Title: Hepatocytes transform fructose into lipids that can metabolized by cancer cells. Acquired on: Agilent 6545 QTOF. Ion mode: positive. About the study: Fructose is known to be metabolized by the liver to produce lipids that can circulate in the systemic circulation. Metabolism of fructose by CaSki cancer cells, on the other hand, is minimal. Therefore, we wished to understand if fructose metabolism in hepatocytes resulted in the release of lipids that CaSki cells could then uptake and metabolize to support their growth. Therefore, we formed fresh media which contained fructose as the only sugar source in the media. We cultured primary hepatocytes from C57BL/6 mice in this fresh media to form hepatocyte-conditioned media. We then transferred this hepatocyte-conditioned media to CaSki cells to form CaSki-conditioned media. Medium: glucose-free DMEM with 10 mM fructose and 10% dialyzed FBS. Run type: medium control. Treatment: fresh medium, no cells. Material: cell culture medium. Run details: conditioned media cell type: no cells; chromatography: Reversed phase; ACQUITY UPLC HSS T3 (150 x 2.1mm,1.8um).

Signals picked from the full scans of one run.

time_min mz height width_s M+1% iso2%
11.07 792.8 7.4e2 4 - -
11.08 336.3 2.3e3 5 24 -
11.11 549.4 9.2e2 11 - -
11.11 549.9 7.4e2 7 - -
11.13 283.3 1.3e3 83 - -
11.15 792.8 6.3e2 9 - -
11.23 527.4 8.1e2 9 - -
11.23 527.9 6.5e2 9 - -
11.32 505.4 7.1e2 9 - -
11.35 792.8 6.1e2 15 - -
11.41 638.8 8.4e2 278 - -
11.43 948.7 6.1e2 8 - -
11.43 483.4 5.7e2 11 - -
11.56 904.7 6.7e2 8 52 -
11.57 276.3 7.6e3 6 20 -
11.60 458.4 8.5e2 6 - -
11.61 478.4 2.3e3 6 31 -
11.61 413.3 2.1e3 5 26 -
11.61 391.3 1.5e3 6 27 -
11.61 492.4 6.5e2 7 - -
11.67 860.7 7.4e2 8 63 -
11.83 816.6 9.9e2 6 52 -
11.83 388.3 7.9e2 6 - -
11.84 371.3 9.2e3 6 20 4
11.84 458.4 3.6e3 6 27 -
11.84 259.2 7.8e2 6 - -
11.85 393.3 9.1e3 5 25 -
11.85 472.4 1.1e3 7 - -
11.85 354.3 7.6e2 5 - -
11.85 473.4 5.8e2 7 - -
11.86 409.3 1.0e3 6 - -
11.98 772.6 6.5e2 9 58 -
12.15 728.6 6.9e2 10 - -
12.17 1094.8 8.5e2 13 - -
12.21 1094.6 5.7e2 9 - -
12.24 1094.9 7.6e2 17 - -
12.29 1095.4 5.5e2 13 - -
12.29 684.6 6.0e2 12 67 -
12.30 417.2 8.1e2 6 - -
12.33 724.4 2.4e3 2 - -
12.34 283.3 1.1e3 31 - -
12.35 1095.1 6.7e2 17 - -
12.36 638.3 2.2e4 5 31 7
12.36 659.3 3.0e3 6 36 13
12.37 708.4 1.0e5 5 34 6
12.37 722.4 6.0e4 5 34 7
12.37 621.3 1.9e4 5 32 7
12.37 643.3 1.5e4 5 32 8
12.37 736.4 3.8e3 5 42 11
12.37 665.3 2.5e3 6 41 -
12.38 694.4 1.1e3 6 50 -
12.38 679.4 6.8e2 6 61 -
12.43 290.3 8.2e2 7 - -
12.53 540.4 3.0e3 6 39 -
12.68 304.3 5.7e2 7 - -
12.69 660.8 6.8e2 25 - -
12.70 304.3 2.6e3 7 22 -
12.70 312.3 2.6e3 5 20 -
12.70 280.3 9.5e2 12 - -
12.71 283.3 1.8e3 7 - -
12.71 256.3 1.7e3 9 24 -
12.71 329.2 7.2e2 5 - -
12.71 408.3 6.5e2 8 - -
12.72 284.3 1.2e3 10 - -
12.77 382.4 1.6e3 4 30 -
12.77 283.3 1.3e3 5 - -
12.78 360.3 8.1e3 7 21 -
12.78 619.6 1.5e3 8 50 -
12.80 697.7 1.4e3 8 61 -
12.81 536.4 6.7e2 7 - -
12.83 675.7 2.3e4 5 43 9
12.83 376.3 1.0e3 9 - -
12.83 198.2 6.0e2 8 - -
12.83 338.3 1.4e5 6 18 2
12.83 321.3 2.0e3 7 28 -
12.83 156.1 5.9e2 9 - -
12.84 254.2 5.8e2 6 - -
12.85 290.3 1.1e3 12 - -
12.86 440.9 1.4e3 402 - -
12.88 682.8 5.5e2 197 - -
13.16 202.9 9.7e2 349 - -
13.17 660.8 7.0e2 58 - -
13.22 338.3 8.3e3 8 25 -
13.25 462.8 1.2e3 132 - -
13.29 712.5 1.5e3 5 47 -
13.30 642.4 1.3e3 6 39 -
13.42 506.4 1.3e3 28 - -
13.44 419.3 1.2e3 17 28 -
13.46 441.3 1.2e3 24 - -
13.63 304.3 6.2e2 5 - -
13.77 579.5 5.5e2 5 - -
13.80 242.9 2.1e3 377 - -
13.93 224.9 6.0e2 54 - -
14.00 304.3 7.0e2 6 - -
14.18 801.6 4.5e3 5 53 16
14.18 344.3 1.0e3 6 - -
14.18 806.5 8.2e2 6 60 -
14.18 828.6 6.8e2 6 68 -
14.18 219.2 6.6e2 5 - -
14.19 822.5 3.7e3 6 52 23
14.53 264.9 1.4e3 261 - -
14.81 340.4 3.1e3 6 30 -
14.82 366.4 1.8e3 6 24 -
14.82 638.4 9.2e2 5 47 -
14.87 569.5 5.9e2 7 - -
14.90 568.5 1.7e3 6 - -
14.95 522.5 1.5e3 6 - -
14.96 536.5 1.1e3 5 43 -
14.96 670.5 7.1e2 6 59 -
14.97 740.5 9.8e2 5 - -
14.97 523.5 5.8e2 5 - -
15.03 304.3 1.2e3 3 - -
15.36 332.3 1.0e3 8 - -
15.37 318.3 1.7e3 7 31 -
15.51 502.4 7.1e2 5 - -
15.83 318.3 7.2e2 6 - -
15.90 465.4 9.0e2 5 35 -
15.90 487.4 8.5e2 5 - -
15.90 566.5 8.0e2 5 44 -
15.91 552.5 1.6e3 5 40 -
16.28 332.3 7.1e2 8 - -
16.32 652.6 6.8e2 24 - -
16.48 651.6 1.4e3 26 - -
16.58 283.3 8.6e2 78 - -
16.60 698.6 1.9e3 6 47 20
16.61 684.6 3.5e3 5 43 11
16.61 597.5 1.6e3 6 45 -
16.63 369.4 6.2e2 4 - -
16.75 358.3 7.6e2 6 - -
17.04 924.3 6.2e2 4 - -
17.05 263.2 6.8e2 7 - -
17.05 925.3 5.8e2 4 79 -
17.05 751.5 5.7e2 9 - -
17.07 1215.7 1.1e3 5 76 -
17.07 346.3 9.4e2 7 - -
17.07 371.3 6.8e2 6 - -
17.07 563.6 6.5e2 9 - -
17.07 1199.8 6.1e2 4 70 -
17.08 256.3 6.3e3 7 19 -
17.08 1194.8 4.1e3 4 77 28
17.08 265.3 8.4e2 8 - -
17.09 592.6 3.3e3 5 50 18
17.09 780.6 1.0e3 7 51 -
17.10 282.3 4.1e4 7 17 7
17.10 280.3 4.3e3 7 26 -
17.10 338.3 3.8e3 7 22 -
17.10 777.5 7.3e2 12 52 -
17.11 772.6 6.0e2 10 - -
17.13 304.3 7.4e2 10 - -
17.14 385.3 1.2e3 4 34 -
17.32 617.5 1.0e3 4 40 -
17.32 582.5 6.8e2 7 46 -
17.33 552.4 6.6e2 5 - -
17.40 760.6 5.9e2 11 - -
17.42 673.5 6.0e2 6 63 -
17.46 530.4 5.6e2 7 - -
17.48 550.6 3.5e3 7 41 9
17.58 497.4 7.5e2 6 - -
17.58 513.4 1.5e3 6 32 -
17.85 605.3 1.1e4 5 33 7
18.00 765.6 6.5e2 10 - -
18.03 360.4 1.5e3 6 34 -
18.04 764.6 1.3e3 12 - -
18.06 650.6 1.1e3 5 - -
18.06 585.4 9.2e2 5 45 -
18.06 563.5 7.5e2 6 44 -
18.11 761.6 5.9e2 4 59 -
18.12 696.5 1.5e3 5 43 -
18.12 529.5 1.1e3 5 39 -
18.17 283.3 8.9e2 9 - -
18.26 559.5 6.5e2 2 - -
18.34 624.6 3.8e3 9 - -
18.34 575.5 7.9e2 10 39 -
18.36 559.5 4.5e3 8 33 9
18.36 537.5 3.4e3 6 44 -
18.36 625.6 1.6e3 10 21 -
18.37 638.7 2.0e3 10 47 -
18.44 288.9 6.5e2 21 - -
18.52 514.4 9.5e2 6 50 -
18.53 585.4 7.4e2 6 49 -
18.56 569.5 1.0e3 6 - -
18.56 529.5 1.3e3 5 38 -
18.58 283.3 7.8e2 52 - -
18.59 570.5 6.1e2 7 - -
18.66 374.4 8.1e2 6 - -
18.77 753.6 1.6e3 2 - -
18.81 702.4 2.1e3 9 - -
18.82 793.6 6.3e2 8 - -
18.84 680.5 2.7e4 6 40 9
18.84 1347.9 8.8e3 5 91 -
18.84 701.4 4.5e3 10 - -
18.85 750.6 5.0e5 7 54 11
18.85 764.6 3.2e5 6 48 10
18.85 663.5 1.3e5 6 37 6
18.85 685.4 4.3e4 7 38 8
18.85 778.6 1.8e4 6 51 12
18.85 736.5 4.6e3 6 54 16
18.85 1342.9 2.7e3 4 89 -
18.85 1363.9 1.1e3 6 116 -
18.85 607.4 6.4e2 5 - -
18.85 707.5 6.0e3 6 45 13
18.85 721.5 1.9e3 9 71 -
18.85 792.6 1.0e3 6 - -
18.87 703.4 7.1e2 10 - -
19.14 283.3 7.5e2 15 - -
19.15 512.4 4.2e3 6 37 11
19.26 227.0 7.0e2 48 - -
19.38 388.4 5.5e2 5 - -
19.43 565.6 1.3e3 2 - -
19.48 666.7 2.1e3 6 - -
19.49 565.6 3.8e3 7 37 10
19.49 603.5 6.6e2 6 - -
19.50 652.7 4.6e3 6 40 12
19.50 587.5 4.3e3 7 38 -
19.51 667.7 1.1e3 7 27 -
19.73 591.5 6.4e2 7 - -
19.89 684.2 8.4e2 6 - -
19.93 283.3 8.5e2 41 - -
19.98 572.4 8.5e2 11 - -
19.98 403.4 7.2e2 6 - -
19.99 205.1 1.1e3 5 - -
20.00 548.5 3.4e5 5 32 5
20.00 475.4 4.6e4 5 26 5
20.00 553.5 2.1e4 5 33 6
20.00 569.4 1.7e4 7 38 14
20.00 419.4 1.6e4 5 30 4
20.00 163.1 4.2e3 6 14 -
20.00 531.5 3.8e3 6 39 9
20.00 575.5 1.0e3 9 54 -
20.00 618.6 7.5e2 5 - -
20.01 402.4 2.9e3 4 - -
20.01 219.2 2.7e3 5 - -
20.01 167.1 1.2e3 5 - -
20.03 283.3 7.2e2 5 - -
20.25 283.3 7.2e2 10 - -
20.38 529.5 2.3e3 5 39 -
20.46 615.6 1.0e3 7 - -
20.46 593.6 7.4e2 6 55 -
20.46 694.7 5.5e2 6 - -
20.47 680.7 1.1e3 6 51 -
20.58 672.5 6.6e2 3 - -
20.59 671.5 1.2e3 5 40 -
20.64 619.5 1.4e3 5 36 -
20.77 758.2 3.1e3 5 74 -
20.85 792.6 8.2e2 10 - -
20.93 703.6 5.9e2 14 - -
20.99 576.5 5.6e2 5 - -
21.02 283.3 8.8e2 93 - -
21.08 806.6 3.3e3 13 56 -
21.08 705.5 9.6e2 12 - -
21.10 792.6 5.8e3 13 49 14
21.13 727.5 1.1e3 12 - -
21.23 727.6 1.2e3 7 42 -
21.24 744.6 6.5e2 5 50 -
21.25 749.5 1.2e3 6 - -
21.25 216.9 5.5e2 63 - -
21.32 369.4 5.8e2 8 - -
21.32 288.9 5.6e2 114 - -
21.33 703.6 1.6e3 7 43 -
21.34 768.7 5.8e2 7 50 -
21.36 647.5 1.4e4 5 40 10
21.42 647.6 1.2e3 5 - -
21.49 832.2 5.4e3 4 79 -
21.49 860.3 1.9e3 5 78 -
21.50 859.3 2.1e3 5 - -
22.04 937.3 6.3e2 5 - -
22.05 906.3 3.1e3 5 86 -
22.05 908.3 2.7e3 5 52 -
22.05 712.6 6.5e2 8 - -
22.07 933.3 2.7e3 5 93 -
22.08 711.6 1.3e3 8 - -
22.08 936.3 1.1e3 6 - -
22.09 283.3 8.0e2 9 - -
22.18 724.7 8.2e2 7 50 -
22.19 659.5 5.6e2 6 - -
22.24 1308.2 6.7e2 6 112 -
22.27 687.6 1.0e3 9 54 -
22.30 735.6 1.5e3 5 55 -
22.30 679.6 9.5e2 5 55 -
22.30 757.6 9.4e2 5 57 -
22.34 283.3 8.9e2 15 - -
22.51 1007.3 2.3e3 5 94 -
22.52 980.3 2.9e3 5 91 -
22.52 764.7 9.7e2 7 54 -
22.52 685.6 9.6e2 6 - -
22.53 750.7 2.1e3 6 60 25
22.56 369.4 5.7e2 11 - -
22.61 689.6 8.7e2 7 55 -
22.65 283.3 8.4e2 7 - -
22.67 383.3 1.9e3 5 27 -
22.67 1249.2 5.8e2 7 - -
22.70 1250.2 7.1e2 6 - -
22.72 283.3 8.1e2 8 - -
22.79 752.7 3.0e3 6 56 17
22.79 297.2 6.1e2 6 - -
22.80 687.6 1.7e3 6 51 22
22.80 766.7 1.6e3 6 48 21
22.82 283.3 8.3e2 11 - -
22.88 1081.3 2.4e3 5 95 -
22.88 1055.3 2.4e3 5 97 -
22.88 1054.3 2.2e3 5 - -
23.02 1188.3 9.9e2 4 104 -
23.13 283.3 9.6e2 9 - -
23.17 1129.3 3.1e3 4 88 -
23.17 1155.3 2.5e3 5 103 -
23.17 1128.3 2.6e3 5 - -
23.17 283.3 7.5e2 2 - -
23.17 752.7 6.1e2 3 - -
23.24 705.6 5.5e2 4 - -
23.39 1203.3 2.7e3 4 97 -
23.39 1230.3 2.4e3 5 103 -
23.40 1202.3 2.0e3 4 - -
23.41 1229.3 1.8e3 5 - -
23.42 1128.3 9.5e2 5 - -
23.43 1129.3 1.2e3 4 79 -
23.48 283.3 1.1e3 21 - -
23.59 1304.4 1.8e3 5 93 -
23.59 1303.4 1.4e3 4 - -
23.60 1276.4 1.6e3 4 - -
23.61 1277.4 2.2e3 4 92 -
23.61 1306.4 1.5e3 4 55 -
23.64 283.3 1.1e3 7 - -
23.67 1143.0 1.1e3 5 81 -
23.67 283.3 9.3e2 6 - -
23.68 822.8 8.2e2 6 74 -
23.69 515.4 6.5e2 22 - -
23.70 849.7 5.7e2 3 - -
23.73 848.8 9.8e2 6 - -
23.73 874.8 6.6e2 4 62 -
23.75 1377.4 9.4e2 5 - -
23.76 1351.4 1.4e3 4 120 -
23.76 1378.4 1.4e3 5 106 -
23.76 1350.4 1.0e3 5 - -
23.77 283.3 9.0e2 7 - -
23.91 1451.4 8.5e2 5 143 -
23.93 1453.4 1.5e3 4 86 -
23.93 283.3 1.0e3 5 - -
23.93 1424.4 8.1e2 4 139 -
23.99 850.8 1.3e3 5 64 -
24.00 920.9 7.4e2 5 67 -
24.01 876.8 1.1e3 4 82 -
24.01 515.4 6.5e2 20 - -
24.01 946.9 6.3e2 4 63 -
24.05 1499.4 8.3e2 5 118 -
24.07 1526.4 8.6e2 5 122 -
24.08 714.6 1.8e3 5 58 -
24.08 283.3 1.1e3 8 - -
24.09 369.4 9.9e2 5 - -
24.09 719.6 5.9e2 4 52 -
24.17 1600.4 5.5e2 5 103 -
24.19 283.3 1.2e3 7 - -
24.25 515.4 7.7e2 14 - -
24.26 283.3 9.7e2 5 - -
24.28 690.6 1.0e4 4 50 11
24.28 369.4 8.7e3 5 29 4
24.29 695.6 1.6e3 5 50 -
24.32 283.3 9.3e2 5 - -
24.42 515.4 9.6e2 9 - -
24.48 640.6 1.3e3 4 51 -
24.48 283.3 1.2e3 9 - -
24.48 515.4 7.2e2 4 - -
24.49 369.4 1.3e4 5 26 4
24.49 671.6 1.2e3 4 59 -
24.50 666.6 8.2e3 4 48 13
24.53 692.6 1.6e3 5 57 -
24.57 515.4 7.8e2 2 - -
24.58 529.4 6.0e2 38 - -
24.72 283.3 1.3e3 7 - -
24.72 515.4 1.0e3 10 - -
24.79 1324.2 1.1e3 4 102 -
24.81 668.6 1.3e4 5 47 11
24.82 1020.0 1.2e3 5 78 24
24.82 673.6 6.2e2 5 - -
24.82 369.4 4.2e4 5 23 3
24.82 515.4 1.0e3 5 - -
24.82 1298.2 9.8e2 4 103 -
24.83 161.1 7.3e2 6 - -
24.84 284.3 6.5e2 22 - -
24.85 283.3 1.6e3 11 - -
24.86 642.6 1.5e3 4 50 -
25.01 283.3 1.4e3 14 - -
25.03 239.2 6.4e2 10 - -
25.04 529.4 6.9e2 19 - -
25.08 515.4 1.3e3 14 - -
25.16 369.4 1.2e3 6 40 -
25.18 515.4 1.2e3 4 - -
25.20 502.4 5.6e2 39 - -
25.22 283.3 1.0e3 6 - -
25.28 890.9 2.4e3 5 67 23
25.29 515.4 1.2e3 2 - -
25.38 515.4 1.3e3 11 - -
25.51 515.4 1.3e3 15 - -
25.53 283.3 1.2e3 8 - -
25.65 283.3 1.2e3 4 - -
25.73 283.3 1.2e3 2 - -
25.76 283.3 1.1e3 2 - -
25.78 515.4 1.4e3 8 - -
25.79 283.3 1.1e3 4 - -
25.79 488.4 5.7e2 14 - -
25.89 283.3 9.8e2 7 - -
